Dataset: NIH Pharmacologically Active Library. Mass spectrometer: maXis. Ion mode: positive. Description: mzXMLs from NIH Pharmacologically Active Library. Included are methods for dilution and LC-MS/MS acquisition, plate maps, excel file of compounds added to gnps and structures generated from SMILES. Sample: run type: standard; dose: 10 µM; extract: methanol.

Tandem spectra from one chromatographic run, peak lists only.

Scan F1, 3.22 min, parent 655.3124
m/z | I
339.142 | 100
340.150 | 31
493.301 | 12
444.823 | 11
130.126 | 11
256.917 | 11
284.165 | 11
339.053 | 10
135.004 | 10
169.093 | 9
282.985 | 9
335.223 | 9
266.057 | 9
525.742 | 9
582.743 | 8
387.895 | 8
399.795 | 8
470.707 | 8
262.111 | 8
341.136 | 8
437.820 | 7
548.812 | 7
289.910 | 7
401.325 | 6
528.942 | 6
338.852 | 5
576.733 | 5
391.210 | 4
243.736 | 3

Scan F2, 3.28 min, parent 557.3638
m/z | I
290.167 | 100
291.172 | 38
161.011 | 22
100.000 | 22
448.791 | 18
289.287 | 15
374.112 | 15
469.171 | 15
272.093 | 14
292.192 | 14
398.885 | 13
302.942 | 10
335.931 | 10
231.094 | 6

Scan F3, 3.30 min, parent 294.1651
m/z | I
170.097 | 100
171.068 | 41
184.113 | 30
168.077 | 26
184.089 | 17
115.051 | 17
178.111 | 17
182.940 | 16
155.074 | 16
159.077 | 16
167.011 | 16
213.113 | 16
171.108 | 15
197.047 | 15
102.097 | 15
212.107 | 15
129.072 | 15
171.088 | 14
182.092 | 14
101.026 | 14
123.114 | 14
183.002 | 14
226.086 | 13
159.060 | 13
212.945 | 13
226.952 | 13
65.978 | 12
143.086 | 12
229.140 | 12
288.983 | 12
64.920 | 12
183.102 | 12
142.064 | 12
169.087 | 12
185.122 | 12
167.073 | 11

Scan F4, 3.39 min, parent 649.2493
m/z | I
356.086 | 100
357.079 | 39
414.833 | 25
494.473 | 24
296.717 | 22
550.735 | 20
260.075 | 19
314.876 | 18
649.243 | 17
358.114 | 16
474.744 | 15
358.079 | 15
568.764 | 14
368.088 | 13
376.892 | 13
483.847 | 13
350.818 | 12
344.813 | 12
355.730 | 12
394.295 | 11
527.217 | 11
356.944 | 10
395.248 | 10
387.863 | 9
633.451 | 9
380.817 | 9
455.205 | 9
359.052 | 8
391.757 | 8
362.053 | 5

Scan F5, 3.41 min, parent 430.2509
m/z | I
216.123 | 100
159.066 | 77
115.039 | 48
123.119 | 43
292.904 | 15
187.074 | 14
137.003 | 14
244.150 | 13
88.054 | 13
217.123 | 12
394.829 | 12
102.093 | 12
218.124 | 12
113.918 | 12
208.068 | 12
314.887 | 12
126.868 | 11
242.133 | 11
177.164 | 11
176.089 | 10
55.924 | 10
112.989 | 10
256.891 | 10
317.141 | 10
243.146 | 9
345.175 | 8
87.071 | 7
259.132 | 7
194.882 | 5
173.907 | 3

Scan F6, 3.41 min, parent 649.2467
m/z | I
356.082 | 100
358.078 | 45
357.081 | 22
278.032 | 18
327.114 | 18
268.990 | 18
248.009 | 16
340.962 | 16
325.015 | 15
293.978 | 15
144.083 | 14
198.093 | 14
452.331 | 14
323.224 | 13
184.102 | 13
258.979 | 13
294.073 | 13
348.106 | 13
355.044 | 13
304.034 | 12
330.090 | 12
378.873 | 12
445.008 | 12
381.015 | 11
346.863 | 11
401.086 | 11
229.258 | 11
338.079 | 10
357.151 | 10
416.875 | 10
397.030 | 10
391.206 | 10
320.079 | 9
494.752 | 9
170.093 | 9
359.419 | 9

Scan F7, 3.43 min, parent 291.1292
m/z | I
170.096 | 100
184.111 | 73
169.088 | 38
167.072 | 37
168.080 | 25
143.074 | 14
182.094 | 14
155.072 | 13
212.107 | 13
142.059 | 11
171.067 | 9
202.040 | 9
144.083 | 8
128.058 | 7
75.925 | 5
154.062 | 5
156.092 | 5
74.005 | 4
146.056 | 4
144.817 | 4
119.030 | 4
46.054 | 4
51.987 | 4
140.151 | 4
229.044 | 4

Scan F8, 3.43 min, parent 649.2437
m/z | I
356.079 | 100
358.082 | 48
357.086 | 37
198.099 | 17
320.058 | 16
570.494 | 15
342.901 | 13
322.072 | 12
280.026 | 12
328.068 | 12
340.921 | 12
369.878 | 12
288.006 | 11
335.088 | 11
354.068 | 11
158.102 | 10
216.919 | 10
323.048 | 10
382.142 | 10
169.077 | 10
189.003 | 9
320.081 | 9
330.184 | 9
381.038 | 9
537.361 | 9
146.867 | 9
331.169 | 9
177.015 | 8
187.003 | 8
212.968 | 8
248.909 | 8
274.235 | 8
329.072 | 8
346.059 | 8
170.099 | 8
335.216 | 8

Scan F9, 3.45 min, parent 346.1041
m/z | I
250.004 | 100
169.017 | 55
217.967 | 46
252.002 | 29
141.022 | 26
112.112 | 20
151.991 | 19
126.009 | 18
174.959 | 17
169.976 | 17
171.015 | 16
98.095 | 14
219.962 | 13
99.000 | 13
137.986 | 9
152.999 | 9
100.999 | 9
251.009 | 9
138.996 | 9
218.974 | 8
234.981 | 8
125.997 | 8
153.983 | 7
181.989 | 7
154.000 | 7
232.977 | 7
142.991 | 7
142.002 | 6
216.981 | 6
136.078 | 6
170.019 | 6
252.997 | 6
139.987 | 6
105.046 | 6
134.045 | 6
97.099 | 5

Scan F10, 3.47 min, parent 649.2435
m/z | I
356.081 | 100
358.077 | 53
357.083 | 35
359.084 | 12
182.101 | 9
239.141 | 9
409.246 | 9
174.995 | 8
158.874 | 8
185.024 | 8
329.073 | 8
302.054 | 8
184.120 | 7
395.065 | 7
456.756 | 7
198.084 | 7
213.994 | 7
259.030 | 7
360.007 | 7
373.250 | 7
138.973 | 6
199.086 | 6
204.799 | 6
330.097 | 6
360.083 | 6
475.117 | 6
280.013 | 6
294.063 | 6
302.207 | 6
330.060 | 6
357.952 | 6
170.091 | 6
256.882 | 6
292.046 | 6
356.143 | 6
357.237 | 6

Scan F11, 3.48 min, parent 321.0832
m/z | I
276.020 | 100
274.025 | 63
167.072 | 44
194.093 | 23
275.023 | 16
244.982 | 14
247.989 | 12
250.126 | 12
94.076 | 11
214.959 | 10
185.078 | 10
118.066 | 10
180.080 | 10
148.939 | 9
261.843 | 9
211.026 | 9
213.101 | 9
277.016 | 9
123.121 | 8
136.146 | 8
259.975 | 8
168.922 | 8
277.083 | 8
278.015 | 8
208.878 | 7
168.072 | 7
295.806 | 7
193.083 | 7
246.997 | 6
169.062 | 5
255.092 | 5
276.173 | 4
278.822 | 3

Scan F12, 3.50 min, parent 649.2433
m/z | I
356.079 | 100
358.080 | 76
359.082 | 35
357.086 | 33
348.087 | 11
286.333 | 10
166.125 | 10
320.067 | 10
317.346 | 9
283.005 | 9
336.843 | 9
329.064 | 8
198.093 | 8
302.053 | 8
410.777 | 8
196.070 | 8
288.015 | 8
302.079 | 8
359.120 | 8
450.812 | 8
96.091 | 7
234.071 | 7
271.788 | 7
171.076 | 7
209.053 | 7
356.679 | 7
179.007 | 7
254.984 | 7
369.843 | 7
532.803 | 7
55.012 | 7
374.085 | 7
281.884 | 6
170.096 | 6
372.059 | 6
540.766 | 6

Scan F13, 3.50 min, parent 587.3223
m/z | I
294.160 | 100
184.113 | 55
170.094 | 28
212.114 | 22
171.097 | 16
225.222 | 16
213.113 | 16
290.731 | 15
295.156 | 15
354.867 | 14
127.982 | 13
212.071 | 13
252.729 | 12
577.092 | 12
215.020 | 12
251.914 | 12
185.111 | 11
324.957 | 11
151.991 | 11
301.170 | 11
215.120 | 10
307.957 | 10
316.135 | 10
179.196 | 10
291.057 | 10
473.232 | 10
387.867 | 9
585.316 | 9
149.837 | 8
476.129 | 8
181.052 | 8
277.030 | 8
294.332 | 8
561.865 | 8
114.848 | 7
239.067 | 7

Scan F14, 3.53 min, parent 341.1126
m/z | I
189.023 | 100
161.017 | 45
190.024 | 34
119.062 | 33
137.086 | 25
144.061 | 22
201.133 | 21
180.953 | 21
137.023 | 19
170.096 | 19
165.013 | 19
212.109 | 19
225.082 | 19
120.061 | 18
179.030 | 18
253.904 | 18
169.010 | 17
228.147 | 17
249.997 | 17
170.972 | 17
53.988 | 16
221.877 | 16
224.972 | 16
242.907 | 16
254.012 | 16
98.091 | 15
101.038 | 15
94.065 | 15
141.017 | 15
191.015 | 15
77.894 | 15
102.046 | 15
205.072 | 15
208.973 | 15
213.110 | 15
103.053 | 14

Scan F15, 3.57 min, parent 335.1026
m/z | I
231.996 | 100
273.033 | 47
233.992 | 42
272.029 | 36
235.003 | 36
233.003 | 26
133.064 | 25
214.038 | 24
290.038 | 23
181.984 | 17
255.069 | 15
207.104 | 14
225.061 | 14
240.058 | 13
216.041 | 13
223.051 | 12
275.034 | 12
226.028 | 12
199.046 | 11
306.078 | 11
200.029 | 11
262.009 | 11
276.025 | 10
257.060 | 10
247.018 | 9
184.126 | 9
246.010 | 8
239.073 | 8
208.111 | 8
227.039 | 8
304.084 | 8
228.054 | 8
136.023 | 7
158.914 | 7
130.064 | 7
212.059 | 7

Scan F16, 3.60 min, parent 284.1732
m/z | I
197.064 | 100
163.075 | 54
178.121 | 43
185.122 | 43
135.080 | 29
109.097 | 22
127.016 | 21
123.039 | 20
199.055 | 20
213.141 | 20
204.925 | 20
169.083 | 18
149.059 | 18
151.060 | 17
226.940 | 17
184.107 | 16
186.144 | 15
147.080 | 15
205.136 | 15
196.112 | 14
164.084 | 14
136.086 | 14
240.176 | 14
179.124 | 13
225.016 | 13
155.010 | 11
210.123 | 11
169.101 | 7
135.145 | 5
145.057 | 5

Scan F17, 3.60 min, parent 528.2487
m/z | I
346.098 | 100
348.094 | 49
250.007 | 48
347.103 | 33
112.109 | 20
251.999 | 10
169.014 | 9
249.818 | 6
276.019 | 6
219.966 | 6
154.193 | 6
191.985 | 6
345.338 | 6
368.072 | 6
51.060 | 6
153.021 | 6
119.907 | 5
445.904 | 5
285.825 | 5
170.020 | 5
199.949 | 5
98.093 | 5
254.000 | 5
313.029 | 5
337.820 | 5
217.045 | 5
220.927 | 5
258.009 | 5
269.859 | 5
166.970 | 5
201.933 | 5
226.979 | 5
250.981 | 5
253.013 | 5
126.014 | 5
163.888 | 5

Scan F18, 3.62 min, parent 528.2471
m/z | I
346.098 | 100
250.002 | 46
348.095 | 41
347.102 | 36
169.017 | 17
252.003 | 14
349.092 | 12
161.972 | 8
171.013 | 7
179.047 | 7
77.962 | 6
218.982 | 6
98.098 | 6
120.048 | 6
386.892 | 6
158.914 | 5
217.975 | 5
219.967 | 5
86.095 | 5
278.014 | 5
350.099 | 5
276.024 | 5
170.023 | 5
250.999 | 5
112.115 | 5
174.956 | 5
222.997 | 5
168.023 | 5
169.052 | 5
344.081 | 4
169.979 | 4
348.151 | 4
232.973 | 4
252.993 | 4
267.969 | 4
345.952 | 4

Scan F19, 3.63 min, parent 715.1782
m/z | I
368.075 | 100
370.081 | 47
427.792 | 45
266.846 | 43
390.074 | 42
356.835 | 33
263.043 | 31
388.087 | 29
411.101 | 29
475.990 | 28
546.893 | 28
361.959 | 27
594.816 | 26
469.987 | 25
202.111 | 24
576.829 | 23
470.915 | 22
534.989 | 22
368.180 | 20
578.805 | 19
521.184 | 14
369.082 | 10

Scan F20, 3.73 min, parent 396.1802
m/z | I
189.066 | 100
146.022 | 63
147.031 | 13
285.209 | 7
81.057 | 7
133.167 | 7
139.011 | 6
152.129 | 6
202.104 | 6
261.879 | 6
157.905 | 6
174.062 | 6
162.066 | 6
208.117 | 6
330.105 | 6
53.892 | 6
277.090 | 5
355.888 | 5
275.909 | 5
68.032 | 5
190.068 | 5
241.975 | 5
246.904 | 5
195.931 | 5
207.110 | 5
293.187 | 4
220.085 | 4
233.067 | 4
262.859 | 4
327.215 | 4
78.907 | 4
227.141 | 4

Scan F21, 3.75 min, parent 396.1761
m/z | I
189.067 | 100
146.024 | 45
147.026 | 36
165.067 | 24
190.070 | 22
354.916 | 21
202.131 | 20
110.974 | 18
209.117 | 18
299.184 | 16
208.117 | 16
140.914 | 15
101.134 | 15
239.132 | 14
120.854 | 14
156.206 | 14
162.974 | 14
128.113 | 9
192.119 | 8
132.988 | 8
189.127 | 7
189.192 | 6
289.901 | 5

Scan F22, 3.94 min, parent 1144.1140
m/z | I
223.096 | 100
189.151 | 27
133.977 | 25
821.636 | 22
476.746 | 21
907.850 | 19
353.190 | 18
221.999 | 18
120.994 | 17
134.999 | 16
224.092 | 16
449.044 | 15
159.183 | 15
302.142 | 15
868.684 | 14
943.980 | 13
225.097 | 13
1000.717 | 13
223.142 | 12
636.907 | 12
225.802 | 12
240.213 | 12
242.111 | 12
444.983 | 11
944.034 | 10
532.743 | 10
1035.562 | 10
525.428 | 8
995.630 | 7

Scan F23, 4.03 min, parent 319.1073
m/z | I
214.043 | 100
233.012 | 35
246.013 | 29
274.040 | 26
239.079 | 25
144.088 | 23
115.154 | 23
178.970 | 23
121.995 | 23
234.047 | 23
249.010 | 23
94.069 | 22
200.039 | 21
238.053 | 21
198.974 | 20
114.090 | 20
211.042 | 20
117.064 | 19
213.881 | 19
216.038 | 18
227.102 | 18
229.186 | 17
164.025 | 17
210.048 | 17
213.034 | 17
235.077 | 17
241.063 | 17
132.106 | 16
187.085 | 16
260.060 | 16
248.014 | 16
247.092 | 15
319.110 | 15
259.050 | 14
273.063 | 14
180.074 | 14

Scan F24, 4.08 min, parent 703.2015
m/z | I
363.090 | 100
365.082 | 20
364.098 | 18
366.085 | 13
341.110 | 11
483.777 | 7
445.772 | 7
365.139 | 7
156.943 | 6
375.067 | 6
503.038 | 6
186.894 | 6
323.947 | 6
343.085 | 6
177.010 | 6
326.801 | 6
57.898 | 6
307.290 | 6
559.108 | 5
267.751 | 5
365.192 | 5
569.016 | 5
389.720 | 5
524.752 | 5
189.022 | 5
630.808 | 5
183.085 | 5
198.979 | 5
114.959 | 5
448.061 | 5
205.774 | 4
358.875 | 4
108.910 | 4
333.008 | 4
342.102 | 4
189.894 | 4

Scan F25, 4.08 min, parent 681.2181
m/z | I
341.107 | 100
343.104 | 40
342.110 | 27
224.976 | 20
254.005 | 16
189.021 | 14
226.974 | 12
137.014 | 7
345.114 | 7
242.084 | 6
324.085 | 6
179.023 | 5
344.115 | 5
208.988 | 5
326.081 | 5
255.007 | 5
255.995 | 5
284.126 | 5
225.978 | 4
208.019 | 4
313.046 | 4
192.979 | 4
343.214 | 3
237.917 | 3
163.098 | 3
184.818 | 3
191.021 | 3
340.888 | 3
161.011 | 3
177.013 | 3
243.075 | 3
325.108 | 3
337.091 | 3
157.990 | 3
340.719 | 3
136.968 | 3

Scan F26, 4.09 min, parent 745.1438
m/z | I
405.027 | 100
403.036 | 54
407.026 | 38
404.035 | 33
406.028 | 23
408.031 | 21
148.813 | 18
374.936 | 15
122.987 | 15
120.986 | 14
477.846 | 14
612.094 | 14
104.946 | 13
573.812 | 13
403.999 | 12
743.370 | 12
181.055 | 12
299.194 | 12
344.111 | 12
490.656 | 12
337.059 | 11
428.797 | 11
450.817 | 11
553.817 | 11
741.450 | 11
148.006 | 11
148.032 | 11
304.263 | 11
582.675 | 11
178.049 | 10
378.889 | 10
424.820 | 10
263.715 | 10
341.123 | 10
483.869 | 10
598.778 | 10

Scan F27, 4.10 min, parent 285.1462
m/z | I
180.079 | 100
212.056 | 37
181.086 | 36
167.080 | 33
185.122 | 32
179.070 | 31
240.088 | 28
208.887 | 21
105.876 | 21
184.116 | 19
208.102 | 19
132.958 | 19
194.058 | 19
198.036 | 19
156.085 | 18
185.048 | 17
178.940 | 17
166.911 | 16
155.066 | 16
252.144 | 15
211.128 | 15
163.137 | 14
207.090 | 14
225.157 | 14
170.096 | 14
207.113 | 14
247.076 | 14
266.944 | 14
186.128 | 13
208.964 | 13
199.139 | 12
199.044 | 12
164.811 | 11
265.061 | 9
214.050 | 8
114.054 | 6

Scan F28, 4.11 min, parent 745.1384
m/z | I
403.033 | 100
405.030 | 63
120.983 | 43
407.036 | 36
471.213 | 28
424.972 | 28
296.183 | 26
178.015 | 25
365.729 | 23
162.033 | 22
91.955 | 22
412.862 | 20
512.727 | 20
180.050 | 19
188.137 | 19
404.032 | 19
122.979 | 18
223.098 | 18
256.235 | 18
211.105 | 18
718.613 | 16
665.823 | 16
286.825 | 15
497.234 | 15
491.812 | 15
635.015 | 15
661.916 | 15
406.044 | 14
556.998 | 14
653.743 | 14
309.871 | 13
402.023 | 13
549.764 | 13
596.322 | 13
162.936 | 12
466.700 | 12

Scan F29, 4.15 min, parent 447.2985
m/z | I
174.075 | 100
326.937 | 94
271.867 | 81
331.201 | 77
307.849 | 75
202.105 | 73
309.111 | 71
120.057 | 67
240.877 | 67
381.388 | 67
254.946 | 63
362.201 | 60
331.024 | 54
427.837 | 54
277.809 | 48
299.994 | 48
303.004 | 44
128.948 | 37
329.230 | 29
273.164 | 19

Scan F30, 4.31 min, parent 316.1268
m/z | I
246.013 | 100
214.041 | 83
239.075 | 35
233.003 | 28
211.047 | 25
213.033 | 17
238.070 | 13
210.038 | 12
241.061 | 10
274.044 | 10
206.095 | 9
198.037 | 9
224.052 | 9
127.020 | 8
201.952 | 8
99.003 | 7
164.041 | 7
212.991 | 7
227.153 | 7
202.196 | 7
210.793 | 7
157.977 | 7
230.042 | 7
240.060 | 7
102.095 | 7
117.075 | 7
184.800 | 7
210.995 | 6
215.048 | 6
217.031 | 6
235.966 | 6
204.085 | 6
133.011 | 6
188.031 | 6
184.116 | 6
130.069 | 6

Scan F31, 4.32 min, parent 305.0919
m/z | I
233.007 | 100
214.043 | 84
211.045 | 73
198.035 | 72
248.005 | 48
246.011 | 47
91.053 | 29
210.039 | 29
214.105 | 29
121.065 | 28
195.082 | 27
235.001 | 26
139.051 | 25
206.097 | 25
212.052 | 25
84.934 | 22
120.970 | 22
207.104 | 22
244.066 | 22
275.043 | 22
143.069 | 22
187.022 | 22
240.085 | 22
230.942 | 21
215.028 | 21
216.131 | 20
164.066 | 19
166.063 | 19
216.040 | 19
237.878 | 19
179.076 | 19
224.055 | 19
130.919 | 18
242.049 | 18
199.033 | 17
118.880 | 17

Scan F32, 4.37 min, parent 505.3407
m/z | I
505.339 | 100
358.751 | 20
160.008 | 20
266.925 | 20
181.090 | 18
472.043 | 18
218.840 | 17
256.047 | 17
282.132 | 17
423.309 | 16
208.881 | 15
330.767 | 15
205.886 | 14
458.959 | 14
503.575 | 13
351.188 | 12
370.962 | 12
331.847 | 12
188.244 | 10
444.811 | 10
281.043 | 10
240.871 | 9
259.126 | 8
261.989 | 8
307.863 | 8
237.010 | 5
237.194 | 5

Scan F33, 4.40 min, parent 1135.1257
m/z | I
214.119 | 100
215.128 | 39
943.976 | 32
944.015 | 25
216.105 | 24
47.048 | 22
794.633 | 21
170.018 | 20
270.314 | 19
695.718 | 17
659.062 | 17
232.130 | 16
182.158 | 16
866.258 | 16
206.117 | 14
1113.873 | 14
651.760 | 13
849.151 | 13
613.080 | 13
945.002 | 13
957.783 | 13
207.933 | 12
897.601 | 12
923.570 | 12
460.952 | 12
767.384 | 12
832.926 | 12
989.022 | 12
159.113 | 11
579.764 | 11
669.547 | 11
811.973 | 10
871.591 | 10
842.107 | 8
894.110 | 8
532.845 | 7

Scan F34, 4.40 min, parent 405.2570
m/z | I
214.119 | 100
215.123 | 24
80.876 | 20
230.915 | 20
143.952 | 19
323.217 | 17
381.011 | 15
213.878 | 15
232.135 | 15
290.871 | 15
202.108 | 14
176.143 | 13
165.192 | 12
269.157 | 12
212.106 | 11
240.846 | 10
217.110 | 9
282.881 | 8
214.875 | 4

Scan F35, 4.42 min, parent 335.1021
m/z | I
233.003 | 100
232.001 | 64
272.023 | 48
225.061 | 46
335.097 | 41
205.926 | 40
207.100 | 35
229.056 | 34
236.058 | 31
178.900 | 29
249.019 | 28
290.038 | 27
203.111 | 26
242.074 | 26
110.076 | 26
209.065 | 26
214.048 | 26
274.017 | 25
193.138 | 25
206.907 | 25
235.016 | 25
258.028 | 25
318.099 | 25
73.949 | 24
151.114 | 24
181.983 | 24
202.026 | 24
222.094 | 24
256.050 | 24
262.047 | 24
263.027 | 24
118.980 | 23
152.026 | 22
174.840 | 22
202.105 | 22
219.178 | 22

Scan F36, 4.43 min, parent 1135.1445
m/z | I
214.121 | 100
215.116 | 27
108.858 | 21
233.134 | 21
943.981 | 19
957.062 | 19
242.929 | 16
481.137 | 16
251.134 | 16
944.500 | 16
218.055 | 15
380.797 | 14
946.856 | 14
234.141 | 13
542.861 | 13
945.003 | 13
882.530 | 13
996.503 | 13
650.805 | 12
427.315 | 11
571.345 | 10
941.590 | 10
626.921 | 9
785.770 | 9
931.838 | 9
117.000 | 9
215.228 | 4

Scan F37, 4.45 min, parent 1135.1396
m/z | I
214.121 | 100
943.989 | 79
537.804 | 39
497.754 | 37
785.011 | 36
232.128 | 35
190.860 | 32
288.918 | 30
215.127 | 28
924.035 | 28
825.640 | 27
729.232 | 26
873.195 | 26
957.893 | 26
842.620 | 24
853.610 | 24
944.144 | 24
329.238 | 24
341.719 | 23
926.347 | 23
428.896 | 22
636.164 | 22
713.729 | 21
842.002 | 21
882.778 | 21
701.104 | 20
656.122 | 19
625.865 | 18
564.813 | 17
843.724 | 17
844.268 | 17
812.188 | 16
318.177 | 14
694.254 | 14
361.013 | 13
504.794 | 12

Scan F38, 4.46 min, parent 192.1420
m/z | I
119.050 | 100
91.055 | 85
118.065 | 16
120.053 | 10
92.058 | 6

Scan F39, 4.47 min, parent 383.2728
m/z | I
192.138 | 100
119.049 | 67
193.142 | 30
155.146 | 16
120.046 | 12
250.189 | 12
104.096 | 12
51.964 | 11
118.059 | 11
112.960 | 11
286.174 | 11
171.073 | 11
99.047 | 10
184.221 | 10
192.108 | 10
175.195 | 10
100.076 | 10
51.997 | 10
103.055 | 10
203.125 | 10
196.115 | 9
284.685 | 9
252.935 | 9
341.252 | 9
90.021 | 9
178.951 | 8
119.010 | 8
134.921 | 8
192.088 | 8
101.006 | 7
226.125 | 7
88.936 | 7
194.149 | 6
183.069 | 6
200.188 | 5
155.811 | 4

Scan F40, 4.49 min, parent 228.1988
m/z | I
158.093 | 100
157.100 | 56
183.956 | 54
68.067 | 53
124.046 | 52
105.942 | 49
196.112 | 48
193.930 | 44
91.057 | 42
96.963 | 42
122.964 | 40
200.107 | 38
157.018 | 37
184.973 | 37
160.010 | 33
109.120 | 18
150.872 | 17
167.037 | 17
